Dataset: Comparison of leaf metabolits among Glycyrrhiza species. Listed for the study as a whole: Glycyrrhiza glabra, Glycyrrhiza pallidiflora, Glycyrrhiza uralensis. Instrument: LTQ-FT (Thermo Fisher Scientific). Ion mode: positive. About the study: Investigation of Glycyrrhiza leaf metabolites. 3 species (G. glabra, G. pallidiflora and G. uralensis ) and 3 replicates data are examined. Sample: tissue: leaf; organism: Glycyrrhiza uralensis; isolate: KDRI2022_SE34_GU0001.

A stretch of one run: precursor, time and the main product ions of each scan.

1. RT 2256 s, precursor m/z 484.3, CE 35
mz_array <- c(398.2, 414.3, 415.3)
intensity_array <- c(999, 40, 66)

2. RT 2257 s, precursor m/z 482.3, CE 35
mz_array <- c(413.2, 414.2)
intensity_array <- c(999, 195)

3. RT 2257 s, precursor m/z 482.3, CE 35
mz_array <- c(413.2, 414.2)
intensity_array <- c(999, 210)

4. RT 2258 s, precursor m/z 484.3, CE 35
mz_array <- c(398.2, 414.2, 415.2, 416.4)
intensity_array <- c(999, 75, 153, 27)

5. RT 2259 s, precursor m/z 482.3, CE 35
mz_array <- c(413.2, 414.2)
intensity_array <- c(999, 198)

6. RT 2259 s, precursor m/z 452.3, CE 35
mz_array <- c(328.2, 382.4, 384.2, 396.2)
intensity_array <- c(145, 34, 999, 38)

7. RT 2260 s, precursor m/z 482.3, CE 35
mz_array <- c(413.2, 414.3)
intensity_array <- c(999, 213)

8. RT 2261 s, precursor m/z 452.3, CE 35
mz_array <- c(328.3, 382.4, 384.2, 396.3)
intensity_array <- c(136, 37, 999, 40)

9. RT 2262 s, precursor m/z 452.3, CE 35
mz_array <- c(327.1, 328.2, 382.4, 383.5, 384.2, 396.2)
intensity_array <- c(21, 160, 39, 104, 999, 41)

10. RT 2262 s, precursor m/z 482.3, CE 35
mz_array <- c(413.2, 414.2)
intensity_array <- c(999, 204)

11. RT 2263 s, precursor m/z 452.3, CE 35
mz_array <- c(328.3, 382.4, 383.5, 384.2, 396.3)
intensity_array <- c(158, 37, 99, 999, 44)

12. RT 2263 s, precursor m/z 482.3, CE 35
mz_array <- c(413.2, 414.2)
intensity_array <- c(999, 211)

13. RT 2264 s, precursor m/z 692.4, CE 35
mz_array <- c(459.4, 490.2, 516.3, 533.4, 570.2, 571.6, 581.5, 606.5, 648.6, 674.3)
intensity_array <- c(999, 739, 351, 372, 365, 522, 420, 375, 537, 911)

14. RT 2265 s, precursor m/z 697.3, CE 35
mz_array <- c(469.2)
intensity_array <- c(999)

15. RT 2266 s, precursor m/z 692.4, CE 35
mz_array <- c(459.4, 474.9, 477.1, 486.2, 520.2, 530.2, 553.0, 660.4, 664.8, 673.7)
intensity_array <- c(935, 526, 811, 429, 569, 999, 600, 597, 416, 685)

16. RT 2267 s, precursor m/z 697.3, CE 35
mz_array <- c(469.3)
intensity_array <- c(999)

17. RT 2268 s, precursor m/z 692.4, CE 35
mz_array <- c(516.3, 521.1, 548.4, 588.0, 589.4, 595.9, 639.4, 646.3, 648.4, 662.1)
intensity_array <- c(605, 773, 654, 656, 847, 999, 614, 960, 696, 617)

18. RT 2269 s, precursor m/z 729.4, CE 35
mz_array <- c(469.2, 501.3, 567.4, 697.3, 711.4)
intensity_array <- c(824, 999, 31, 22, 24)

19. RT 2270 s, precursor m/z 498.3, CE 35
mz_array <- c(412.2)
intensity_array <- c(999)

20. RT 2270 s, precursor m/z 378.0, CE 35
mz_array <- c(310.0)
intensity_array <- c(999)

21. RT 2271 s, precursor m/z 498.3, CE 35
mz_array <- c(412.2)
intensity_array <- c(999)

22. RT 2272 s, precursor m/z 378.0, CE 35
mz_array <- c(310.0)
intensity_array <- c(999)

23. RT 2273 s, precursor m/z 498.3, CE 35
mz_array <- c(412.2)
intensity_array <- c(999)

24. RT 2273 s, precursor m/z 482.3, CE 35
mz_array <- c(413.3, 414.3)
intensity_array <- c(999, 201)

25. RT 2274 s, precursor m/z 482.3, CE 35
mz_array <- c(413.2, 414.2)
intensity_array <- c(999, 204)

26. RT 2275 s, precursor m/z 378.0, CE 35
mz_array <- c(310.0)
intensity_array <- c(999)

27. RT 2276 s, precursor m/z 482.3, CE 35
mz_array <- c(413.2, 414.2)
intensity_array <- c(999, 211)

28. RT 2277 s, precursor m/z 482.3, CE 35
mz_array <- c(358.2, 413.2, 414.2)
intensity_array <- c(22, 999, 201)

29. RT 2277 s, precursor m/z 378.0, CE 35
mz_array <- c(310.0)
intensity_array <- c(999)

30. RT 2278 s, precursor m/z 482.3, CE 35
mz_array <- c(358.3, 413.2, 414.2)
intensity_array <- c(21, 999, 211)

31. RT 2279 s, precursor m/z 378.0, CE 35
mz_array <- c(310.0)
intensity_array <- c(999)

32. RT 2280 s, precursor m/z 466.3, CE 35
mz_array <- c(325.3, 342.2, 381.2, 393.2, 396.3, 398.2, 410.2)
intensity_array <- c(22, 143, 50, 25, 37, 999, 78)

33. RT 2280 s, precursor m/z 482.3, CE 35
mz_array <- c(413.2, 414.2)
intensity_array <- c(999, 207)

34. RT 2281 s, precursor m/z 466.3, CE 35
mz_array <- c(325.3, 342.2, 381.3, 393.3, 396.2, 398.2, 410.2, 449.4)
intensity_array <- c(22, 153, 48, 26, 27, 999, 72, 21)

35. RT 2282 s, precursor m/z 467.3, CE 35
mz_array <- c(342.3, 343.2, 381.3, 382.3, 394.2, 397.5, 398.4, 399.3, 411.3, 450.3)
intensity_array <- c(64, 127, 27, 55, 33, 60, 340, 999, 86, 34)

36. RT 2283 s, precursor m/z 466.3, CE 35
mz_array <- c(325.2, 342.2, 381.2, 393.3, 396.3, 398.2, 410.3, 449.4)
intensity_array <- c(22, 147, 45, 25, 25, 999, 70, 21)

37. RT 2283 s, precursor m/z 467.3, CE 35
mz_array <- c(326.2, 342.2, 343.2, 382.2, 394.2, 397.5, 398.4, 399.3, 411.3, 450.4)
intensity_array <- c(26, 69, 133, 64, 30, 59, 367, 999, 91, 25)

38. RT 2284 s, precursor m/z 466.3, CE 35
mz_array <- c(325.3, 342.3, 381.3, 393.2, 396.4, 398.2, 410.2)
intensity_array <- c(21, 149, 48, 28, 27, 999, 74)

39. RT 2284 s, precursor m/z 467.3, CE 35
mz_array <- c(342.3, 343.2, 382.2, 394.3, 397.5, 398.4, 399.3, 410.2, 411.3, 450.2)
intensity_array <- c(75, 127, 47, 27, 60, 340, 999, 20, 84, 28)

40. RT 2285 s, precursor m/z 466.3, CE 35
mz_array <- c(325.2, 342.2, 381.3, 393.4, 396.4, 398.2, 410.3, 449.3)
intensity_array <- c(22, 142, 50, 20, 30, 999, 66, 23)

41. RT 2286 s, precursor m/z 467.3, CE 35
mz_array <- c(342.2, 343.3, 382.3, 394.3, 397.5, 398.4, 399.3, 410.2, 411.3, 450.3)
intensity_array <- c(67, 137, 53, 34, 63, 341, 999, 23, 104, 26)

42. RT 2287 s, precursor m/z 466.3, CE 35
mz_array <- c(342.2, 381.3, 393.2, 396.3, 397.4, 398.3, 410.3, 449.3)
intensity_array <- c(151, 48, 25, 31, 75, 999, 83, 26)

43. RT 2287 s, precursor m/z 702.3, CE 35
mz_array <- c(289.1, 345.2, 357.1, 413.1, 505.2, 517.2, 573.2, 613.3, 646.2, 684.2)
intensity_array <- c(27, 41, 61, 251, 42, 173, 999, 90, 55, 25)

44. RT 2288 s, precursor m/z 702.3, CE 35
mz_array <- c(289.1, 345.0, 357.2, 413.2, 505.2, 517.2, 573.1, 613.3, 646.2)
intensity_array <- c(27, 42, 65, 217, 40, 256, 999, 92, 80)

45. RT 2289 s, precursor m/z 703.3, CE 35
mz_array <- c(413.2, 414.2, 517.2, 518.3, 573.2, 574.2, 613.3, 614.3, 646.2, 647.3)
intensity_array <- c(197, 97, 282, 173, 999, 559, 77, 59, 95, 59)

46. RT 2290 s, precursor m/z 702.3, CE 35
mz_array <- c(345.1, 357.2, 413.1, 500.2, 505.2, 517.2, 557.3, 573.2, 613.3, 646.3)
intensity_array <- c(37, 71, 206, 26, 55, 415, 23, 999, 110, 130)

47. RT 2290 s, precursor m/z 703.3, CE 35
mz_array <- c(357.1, 413.1, 414.2, 517.2, 518.2, 573.2, 574.2, 613.2, 646.2, 647.2)
intensity_array <- c(61, 154, 72, 451, 192, 999, 457, 99, 151, 77)

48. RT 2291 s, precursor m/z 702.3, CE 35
mz_array <- c(345.2, 357.2, 413.2, 500.0, 505.3, 517.2, 557.2, 573.2, 613.2, 646.2)
intensity_array <- c(34, 85, 161, 43, 56, 615, 31, 999, 109, 206)

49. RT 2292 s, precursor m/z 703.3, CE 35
mz_array <- c(357.1, 413.1, 414.2, 517.2, 518.3, 573.2, 574.2, 614.2, 646.2, 647.2)
intensity_array <- c(99, 141, 105, 584, 621, 867, 999, 129, 178, 248)

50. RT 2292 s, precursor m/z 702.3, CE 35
mz_array <- c(345.1, 357.1, 413.1, 500.0, 505.2, 517.2, 557.3, 573.2, 613.3, 646.2)
intensity_array <- c(27, 101, 151, 60, 66, 779, 48, 999, 124, 262)

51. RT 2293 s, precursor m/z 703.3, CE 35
mz_array <- c(357.2, 413.1, 505.2, 517.2, 518.2, 573.2, 574.2, 613.2, 646.2, 647.2)
intensity_array <- c(87, 107, 51, 715, 312, 999, 428, 100, 264, 124)

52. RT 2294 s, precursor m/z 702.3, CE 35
mz_array <- c(357.2, 413.1, 500.1, 505.2, 517.2, 557.3, 573.2, 613.2, 646.2, 684.3)
intensity_array <- c(105, 116, 57, 73, 919, 45, 999, 124, 313, 27)

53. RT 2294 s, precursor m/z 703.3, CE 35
mz_array <- c(357.1, 413.2, 517.2, 518.2, 573.2, 574.2, 613.2, 614.3, 646.2, 647.2)
intensity_array <- c(94, 82, 830, 459, 999, 550, 107, 81, 255, 180)

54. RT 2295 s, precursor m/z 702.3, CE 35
mz_array <- c(357.2, 413.2, 500.0, 505.3, 517.2, 557.2, 573.1, 613.3, 646.2, 684.3)
intensity_array <- c(121, 107, 61, 81, 976, 62, 999, 131, 342, 32)

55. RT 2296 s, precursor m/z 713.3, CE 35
mz_array <- c(469.2, 485.2, 528.4, 541.3, 569.3, 583.3, 611.3, 612.3, 653.4, 695.3)
intensity_array <- c(839, 664, 622, 447, 573, 466, 985, 980, 517, 999)

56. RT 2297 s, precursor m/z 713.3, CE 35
mz_array <- c(469.2, 485.3, 528.3, 541.3, 569.4, 583.3, 611.4, 612.3, 653.4, 695.3)
intensity_array <- c(911, 774, 598, 458, 621, 475, 948, 999, 467, 764)

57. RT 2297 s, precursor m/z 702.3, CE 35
mz_array <- c(357.2, 413.2, 500.2, 505.3, 517.2, 557.3, 573.2, 613.3, 646.2, 684.3)
intensity_array <- c(129, 127, 53, 84, 980, 57, 999, 135, 308, 37)

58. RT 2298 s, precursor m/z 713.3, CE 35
mz_array <- c(469.2, 485.3, 528.4, 541.3, 569.4, 583.3, 611.4, 612.3, 653.3, 695.4)
intensity_array <- c(819, 694, 634, 478, 616, 493, 957, 999, 599, 981)

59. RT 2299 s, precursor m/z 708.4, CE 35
mz_array <- c(267.3, 283.2, 421.3, 427.3, 439.4, 475.3, 493.3, 511.2, 637.1, 655.3)
intensity_array <- c(171, 188, 201, 166, 999, 456, 539, 300, 268, 778)

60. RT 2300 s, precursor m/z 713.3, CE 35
mz_array <- c(469.2, 485.2, 528.3, 541.2, 569.3, 583.3, 611.3, 612.3, 653.3, 695.4)
intensity_array <- c(919, 697, 592, 486, 612, 523, 962, 999, 546, 846)
